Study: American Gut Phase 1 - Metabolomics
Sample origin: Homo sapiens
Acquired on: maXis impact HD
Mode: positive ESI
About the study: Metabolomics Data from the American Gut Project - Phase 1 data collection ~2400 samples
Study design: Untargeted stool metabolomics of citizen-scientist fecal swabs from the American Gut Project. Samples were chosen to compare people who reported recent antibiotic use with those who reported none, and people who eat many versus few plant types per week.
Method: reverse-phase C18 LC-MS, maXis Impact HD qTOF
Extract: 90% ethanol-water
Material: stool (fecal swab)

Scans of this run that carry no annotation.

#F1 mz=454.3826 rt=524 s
m/e;norm. int.
85.101;95
95.084;146
98.982;109
99.118;84
157.122;90
159.081;65
160.085;112
187.037;146
189.090;999
190.096;199
281.156;51
285.132;90
287.190;90
296.255;53
309.188;62
341.203;87
341.240;65
372.148;90
408.445;59
420.207;65
452.331;62
454.384;121

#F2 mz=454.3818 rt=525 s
m/e;norm. int.
115.074;104
126.133;78
145.061;114
147.083;68
155.008;94
176.083;84
187.038;243
188.079;126
189.090;999
190.096;162
190.902;65
191.102;178
210.880;114
230.127;65
267.165;65
341.287;107
392.207;81
436.441;84
452.487;97
454.378;791

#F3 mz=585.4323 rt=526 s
m/e;norm. int.
84.048;118
125.991;127
149.100;127
161.056;152
226.983;122
245.944;142
248.906;152
250.163;162
308.714;122
309.951;137
311.290;147
352.018;132
415.314;118
540.032;142
558.020;999
559.026;162
559.845;122
582.350;142
582.442;147
582.854;152
583.246;122
583.456;401

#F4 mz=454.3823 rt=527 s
m/e;norm. int.
98.982;81
109.092;62
116.994;55
121.103;49
145.066;58
147.114;41
160.084;48
162.104;37
187.044;85
188.081;58
189.043;44
189.091;690
190.092;94
202.098;49
207.118;39
235.047;44
302.820;48
412.729;35
414.278;53
452.346;48
452.515;58
454.384;999

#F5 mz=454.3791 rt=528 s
m/e;norm. int.
133.096;43
187.037;94
188.080;94
189.092;999
224.223;56
229.062;44
454.378;260

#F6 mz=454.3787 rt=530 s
m/e;norm. int.
98.989;48
160.088;53
188.041;42
188.083;300
189.091;999
190.096;119
283.169;48
435.360;41
454.374;216

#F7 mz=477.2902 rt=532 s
m/e;norm. int.
98.984;999
116.994;81
253.042;61
267.172;141
365.174;52
432.373;40
435.359;180

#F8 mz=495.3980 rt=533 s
m/e;norm. int.
98.984;999
116.996;78
155.003;63
175.142;97
178.046;87
213.165;94
229.027;51
266.143;60
267.176;290
269.243;78
281.189;78
285.181;51
292.122;72
421.235;100
426.380;63
435.364;157
453.333;109
457.356;148
493.225;199
493.444;112
493.497;66
493.561;69

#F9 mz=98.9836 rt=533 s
m/e;norm. int.
80.976;49
98.984;999

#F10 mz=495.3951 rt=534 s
m/e;norm. int.
98.984;999
116.994;233
117.088;68
123.115;52
133.084;52
135.066;99
143.044;52
171.013;73
177.002;81
209.119;58
255.241;68
267.173;141
289.290;68
291.310;58
377.194;63
435.360;450
453.346;71
457.334;238
464.469;68
493.240;65
493.289;89
493.540;55

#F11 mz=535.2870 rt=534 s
m/e;norm. int.
100.074;108
129.054;96
134.060;84
145.105;96
178.903;87
193.165;90
198.910;632
251.052;93
251.883;134
281.299;163
282.281;999
285.004;169
299.310;189
300.078;82
365.169;117
421.223;99
436.372;117
486.454;82
518.272;102
518.376;102
518.405;84
533.328;90

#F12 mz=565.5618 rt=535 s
m/e;norm. int.
117.092;134
175.133;85
177.140;71
228.818;75
233.177;110
262.705;83
265.245;92
273.192;110
281.299;201
282.244;87
282.280;572
283.276;329
299.304;340
300.315;88
309.327;195
310.311;999
311.314;212
312.324;191
327.339;199
562.339;208
563.381;67
565.566;940

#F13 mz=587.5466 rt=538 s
m/e;norm. int.
99.075;143
122.071;205
125.078;164
175.130;295
212.915;180
244.924;127
257.169;135
276.982;123
288.937;180
289.941;184
404.326;123
433.985;139
475.983;221
531.366;160
537.543;127
547.351;123
558.016;839
559.023;172
584.567;160
584.645;123
585.443;168
587.554;999

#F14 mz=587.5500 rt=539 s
m/e;norm. int.
98.984;54
117.090;103
174.114;66
175.130;94
212.897;58
244.789;61
246.931;59
278.717;65
310.310;66
311.297;59
315.234;56
382.783;58
394.965;58
475.988;86
531.243;110
558.018;406
566.548;58
584.555;59
585.381;58
585.452;86
586.047;751
587.553;999

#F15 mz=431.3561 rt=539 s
m/e;norm. int.
98.984;999
116.998;82
151.075;44
165.055;49
165.091;71
167.072;134
177.086;40
193.086;46
267.173;83
429.284;199
429.365;77
431.353;198

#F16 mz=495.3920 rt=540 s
m/e;norm. int.
98.984;999
116.994;134
167.167;62
169.195;106
184.139;106
189.127;128
231.134;69
267.107;72
267.172;190
269.184;78
282.818;66
338.229;87
382.364;87
413.323;66
416.236;66
435.362;240
436.838;78
457.335;178
493.220;66
493.264;66
493.416;84
493.568;131

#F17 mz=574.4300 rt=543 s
m/e;norm. int.
81.030;217
117.092;999
175.133;383
176.144;201
186.121;493
215.152;211
233.173;302
244.168;240
277.967;104
291.216;117
311.151;97
322.204;104
349.248;97
360.256;120
389.246;114
427.290;101
427.501;101
505.331;101
553.352;101
571.419;117
572.031;370
572.452;120

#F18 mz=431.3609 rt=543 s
m/e;norm. int.
98.984;999
151.075;48
165.091;102
167.072;174
193.089;46
207.104;55
429.281;89
429.315;59
429.379;71

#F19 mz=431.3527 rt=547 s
m/e;norm. int.
98.984;999
116.997;88
151.074;116
165.054;53
165.090;158
167.070;211
192.078;45
429.285;86
429.372;85
431.355;527

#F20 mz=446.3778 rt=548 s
m/e;norm. int.
80.883;377
85.100;336
87.048;418
111.126;306
122.074;336
123.087;418
149.030;326
165.095;520
167.029;296
175.134;326
176.083;816
188.082;398
205.120;560
205.140;581
371.790;428
399.230;439
427.910;357
428.362;999
430.093;357
431.104;336
444.302;540
446.375;540

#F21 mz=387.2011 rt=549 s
m/e;norm. int.
80.948;47
91.051;47
175.057;43
182.087;39
189.023;72
190.054;45
205.091;74
225.050;51
261.077;33
283.151;43
328.321;43
338.339;39
339.328;45
341.194;134
385.275;111
385.328;55
387.198;999

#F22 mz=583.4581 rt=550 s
m/e;norm. int.
87.043;91
115.028;91
168.148;110
189.093;88
204.151;88
214.139;88
255.159;101
265.257;101
281.252;97
313.215;132
342.231;107
371.731;101
373.777;132
455.971;97
558.020;405
563.509;94
564.555;179
580.245;94
580.540;97
581.264;138
581.414;94
583.451;999

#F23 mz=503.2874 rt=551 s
m/e;norm. int.
133.093;172
137.094;96
165.090;238
175.128;99
176.110;99
179.073;79
215.106;66
223.078;86
273.134;93
339.155;56
366.991;76
373.741;122
376.267;66
411.275;63
437.190;69
457.281;109
482.419;60
500.455;126
501.210;76
501.375;152
501.466;165
503.286;999

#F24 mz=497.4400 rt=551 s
m/e;norm. int.
87.042;176
98.984;999
100.987;61
119.086;59
131.063;87
160.079;87
165.090;91
187.036;214
198.017;66
231.140;667
232.142;195
267.180;61
290.171;78
344.312;63
354.041;72
435.364;171
436.358;76
453.338;364
454.336;157
457.335;165
494.556;108
495.290;66

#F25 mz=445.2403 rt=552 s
m/e;norm. int.
83.089;127
121.031;107
135.076;70
145.124;87
163.152;96
164.087;98
165.089;87
167.030;78
169.023;104
183.060;98
185.071;96
203.105;420
204.117;116
209.199;93
215.107;75
217.121;139
400.235;104
428.363;452
429.362;84
429.387;81
443.341;388
445.241;999

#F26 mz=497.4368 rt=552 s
m/e;norm. int.
98.984;943
111.113;68
119.084;98
165.089;98
174.069;181
177.091;135
187.036;120
188.051;81
189.087;87
203.109;83
203.142;107
205.052;126
231.139;999
232.142;111
267.172;102
453.332;602
454.343;179
457.340;226
495.284;70
495.555;98
495.590;90
497.435;549

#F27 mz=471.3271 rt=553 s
m/e;norm. int.
203.014;68
213.172;79
287.198;53
367.378;61
384.739;43
455.282;43
468.823;43
469.084;43
469.320;180
469.357;84
469.427;58
471.331;999

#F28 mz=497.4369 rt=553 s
m/e;norm. int.
98.984;466
166.096;49
177.086;79
178.094;47
183.080;47
187.038;263
191.111;71
231.138;999
232.139;149
245.062;68
267.152;64
431.348;55
435.367;105
436.368;52
453.334;328
454.284;58
454.339;108
457.361;50
494.536;93
494.572;128
495.292;50
497.440;502

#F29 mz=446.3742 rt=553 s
m/e;norm. int.
97.108;200
98.984;149
107.969;200
149.023;676
165.092;170
167.032;174
175.079;123
177.086;247
183.054;136
189.091;298
191.140;157
203.108;404
217.119;149
399.236;132
400.256;157
408.105;128
427.352;145
428.369;999
430.105;128
430.365;140
444.349;128
446.370;434

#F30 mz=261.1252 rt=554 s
m/e;norm. int.
109.099;727
162.906;606
189.053;666
236.872;999

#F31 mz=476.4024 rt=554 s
m/e;norm. int.
98.941;45
98.984;999
116.994;218
165.091;43
167.072;51
267.172;102
268.185;50
431.348;243
432.356;103
435.363;153
473.306;66
473.346;50

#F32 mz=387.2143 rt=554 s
m/e;norm. int.
119.995;226
191.112;201
215.097;137
277.267;153
283.155;153
283.260;169
306.960;258
339.349;395
341.191;814
349.281;129
385.251;999
385.289;322
385.342;137

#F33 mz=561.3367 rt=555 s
m/e;norm. int.
107.120;77
108.084;54
117.092;47
123.093;56
124.067;49
125.023;69
166.116;49
221.190;56
222.919;67
281.295;95
282.281;653
283.282;67
299.706;49
309.323;142
310.275;82
310.310;999
310.376;49
327.332;60
515.330;84
559.380;647
559.520;178
559.571;51

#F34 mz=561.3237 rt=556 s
m/e;norm. int.
81.069;48
84.044;71
99.078;124
104.052;47
124.087;310
167.075;50
175.132;88
237.144;53
276.205;53
281.294;300
282.280;714
299.303;95
309.331;53
310.313;459
327.340;59
393.211;50
457.275;71
515.317;91
559.383;999
559.461;109
559.518;171
561.326;668

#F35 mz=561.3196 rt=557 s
m/e;norm. int.
124.087;104
149.138;99
161.104;73
163.144;63
282.236;78
282.280;837
282.787;70
309.334;107
310.216;68
310.274;125
310.309;722
311.291;78
327.328;143
353.367;78
457.276;65
518.516;60
522.816;65
543.520;83
546.430;63
559.373;999
559.515;136
561.321;824

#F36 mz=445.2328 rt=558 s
m/e;norm. int.
107.966;110
147.079;78
147.119;100
161.124;103
169.084;117
224.192;68
229.120;60
275.875;64
307.282;64
341.191;92
367.277;85
369.244;107
373.926;71
399.249;288
400.238;121
409.342;71
417.380;96
425.677;68
426.312;107
428.369;110
443.295;352
443.337;999

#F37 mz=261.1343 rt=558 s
m/e;norm. int.
157.968;140
248.059;47
261.132;999

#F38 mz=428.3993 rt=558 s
m/e;norm. int.
111.044;98
135.079;75
135.114;86
138.140;95
162.105;129
163.113;646
164.041;83
164.113;126
165.088;405
167.070;83
175.108;75
177.087;75
191.110;135
203.143;158
205.128;123
231.160;83
234.120;78
246.224;83
263.193;78
282.157;118
395.231;86
428.404;999

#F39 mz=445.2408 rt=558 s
m/e;norm. int.
117.090;85
149.023;94
154.986;124
175.134;58
176.061;76
179.058;58
191.085;51
203.104;145
218.125;58
237.222;91
247.239;70
255.233;85
269.170;91
308.305;51
341.181;79
353.221;70
399.240;236
400.235;51
427.348;64
443.337;487
445.245;999

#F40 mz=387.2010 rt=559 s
m/e;norm. int.
119.084;88
143.942;111
190.191;108
193.128;91
233.194;88
339.353;65
341.198;153
357.355;52
385.219;88
385.254;356
385.347;183
387.201;999

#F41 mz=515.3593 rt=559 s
m/e;norm. int.
83.059;71
84.043;69
98.985;343
119.091;66
165.091;46
179.185;62
190.904;51
265.279;95
283.260;115
351.198;62
353.092;82
435.357;69
439.123;49
469.295;51
469.427;69
483.384;82
498.351;51
512.521;97
513.338;97
513.375;137
513.657;51
515.355;999

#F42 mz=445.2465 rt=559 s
m/e;norm. int.
107.964;105
117.092;150
163.072;135
177.089;90
179.104;140
188.089;110
207.199;160
255.228;120
273.270;220
309.141;90
357.185;95
399.233;155
400.246;80
441.099;100
443.132;240
443.297;529
443.340;999

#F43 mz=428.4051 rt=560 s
m/e;norm. int.
120.092;77
134.013;108
137.083;87
151.075;82
163.080;75
163.111;999
164.081;77
164.117;87
165.092;851
166.117;65
167.072;105
179.111;117
183.175;63
188.127;63
204.144;63
219.033;70
272.316;82
303.236;65
324.153;75
367.263;68
385.355;73
428.404;671

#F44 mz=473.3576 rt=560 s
m/e;norm. int.
98.985;818
116.995;51
135.113;74
149.093;41
165.056;45
165.095;101
187.111;62
207.100;45
217.127;51
245.153;58
262.304;72
427.354;82
428.018;49
428.373;70
429.375;58
430.718;70
435.370;45
470.433;84
471.330;999
473.352;165

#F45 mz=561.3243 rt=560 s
m/e;norm. int.
98.985;88
116.107;54
124.087;499
130.068;50
207.012;69
243.214;65
247.247;52
262.176;69
272.281;63
282.281;415
283.287;46
291.219;46
299.311;80
310.311;664
395.205;54
457.288;71
509.117;67
515.302;59
559.384;999
559.437;54
559.504;214
561.321;532

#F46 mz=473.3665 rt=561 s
m/e;norm. int.
80.945;49
98.985;473
116.994;81
119.088;64
151.078;51
164.080;62
165.093;51
178.095;68
203.090;53
203.110;86
231.108;94
245.157;51
267.169;156
268.824;60
415.219;58
425.274;58
427.355;96
428.367;158
429.369;53
431.353;81
435.370;150
471.330;999

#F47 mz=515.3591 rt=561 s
m/e;norm. int.
84.043;44
113.098;60
116.993;37
132.084;51
144.080;33
165.009;70
175.126;46
202.979;32
237.142;38
256.264;46
267.872;33
275.167;35
282.268;35
283.248;59
290.824;32
332.208;40
366.139;48
435.353;37
512.305;54
513.357;38
513.466;49
515.356;999

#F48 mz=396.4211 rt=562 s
m/e;norm. int.
161.134;93
163.121;74
185.117;74
230.115;106
253.113;64
299.164;70
317.245;58
327.277;67
396.416;999

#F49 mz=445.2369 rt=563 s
m/e;norm. int.
111.119;68
149.133;58
163.074;70
169.063;43
175.110;73
205.118;45
210.128;48
219.184;70
279.080;45
330.228;55
341.194;73
353.230;63
359.037;50
370.245;68
378.315;45
397.273;43
399.244;180
400.223;110
429.078;45
430.086;43
443.328;566
445.242;999

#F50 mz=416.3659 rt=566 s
m/e;norm. int.
80.946;122
119.083;249
127.152;95
130.080;62
148.069;82
150.068;155
151.075;999
152.085;159
175.115;70
176.083;52
177.095;65
191.110;85
193.100;85
193.127;50
205.123;70
245.133;55
275.187;70
282.152;75
306.810;75
341.287;60
414.286;57
416.368;992

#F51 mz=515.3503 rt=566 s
m/e;norm. int.
84.045;123
85.051;72
98.986;156
120.084;89
137.061;75
160.077;55
177.114;77
185.191;89
190.907;55
192.903;63
208.923;58
220.067;70
225.232;58
311.298;55
327.196;58
361.191;67
495.395;60
496.383;60
512.503;245
513.319;120
513.423;84
515.354;999

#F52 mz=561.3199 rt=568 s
m/e;norm. int.
99.077;59
124.085;85
125.072;47
140.149;57
190.130;95
264.271;144
268.181;59
282.277;299
285.293;45
297.231;95
299.314;44
310.311;626
328.332;47
350.269;55
457.285;70
515.326;136
516.333;64
518.496;57
533.343;51
559.383;999
559.516;199
561.326;918

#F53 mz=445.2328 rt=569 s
m/e;norm. int.
98.983;47
107.968;86
111.119;41
117.092;50
140.083;49
165.058;58
181.088;65
211.059;52
223.063;32
232.959;49
307.297;39
309.034;52
309.092;62
345.180;45
362.014;45
399.238;71
399.277;62
400.390;39
442.167;69
443.300;164
443.327;140
445.239;999

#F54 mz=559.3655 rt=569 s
m/e;norm. int.
81.069;110
87.045;253
90.977;132
124.088;999
134.092;92
147.081;103
175.136;95
203.126;103
214.147;139
266.284;92
270.275;92
369.893;128
392.332;92
401.316;114
457.274;132
515.327;272
540.442;99
544.496;99
556.367;95
556.529;106
557.368;117
557.459;143

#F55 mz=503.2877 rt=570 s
m/e;norm. int.
88.053;55
130.142;49
182.092;66
184.894;72
202.098;45
262.053;57
304.823;42
323.219;45
333.117;55
347.252;47
357.093;49
412.119;49
455.334;108
457.278;180
459.317;57
468.514;53
489.462;53
500.339;47
501.192;57
501.340;138
501.482;45
503.284;999

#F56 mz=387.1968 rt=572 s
m/e;norm. int.
151.116;53
152.036;66
225.947;77
295.117;80
305.174;50
313.180;50
341.199;162
346.022;48
360.267;72
385.196;53
385.260;465
387.199;999

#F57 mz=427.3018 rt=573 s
m/e;norm. int.
90.061;76
165.091;93
186.097;72
233.152;50
245.150;38
246.283;100
251.074;52
355.213;38
385.200;64
387.359;48
411.257;52
412.177;43
425.222;81
427.305;999

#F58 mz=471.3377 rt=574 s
m/e;norm. int.
89.053;431
113.134;607
136.977;470
161.135;627
191.109;666
195.059;490
201.109;372
215.014;431
264.265;431
322.996;803
349.165;431
410.187;607
423.328;588
424.332;568
431.204;412
442.322;705
451.346;529
469.321;999
469.380;450
469.453;333

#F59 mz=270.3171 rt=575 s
m/e;norm. int.
102.091;67
242.237;53
251.252;63
270.319;999

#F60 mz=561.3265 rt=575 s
m/e;norm. int.
87.044;59
99.085;43
124.087;95
152.116;61
157.119;44
281.300;71
282.278;154
310.319;105
327.332;68
332.218;55
397.123;58
457.264;47
458.219;52
471.307;52
494.008;44
515.313;185
516.320;90
536.360;43
551.319;43
559.378;795
559.517;71
561.325;999
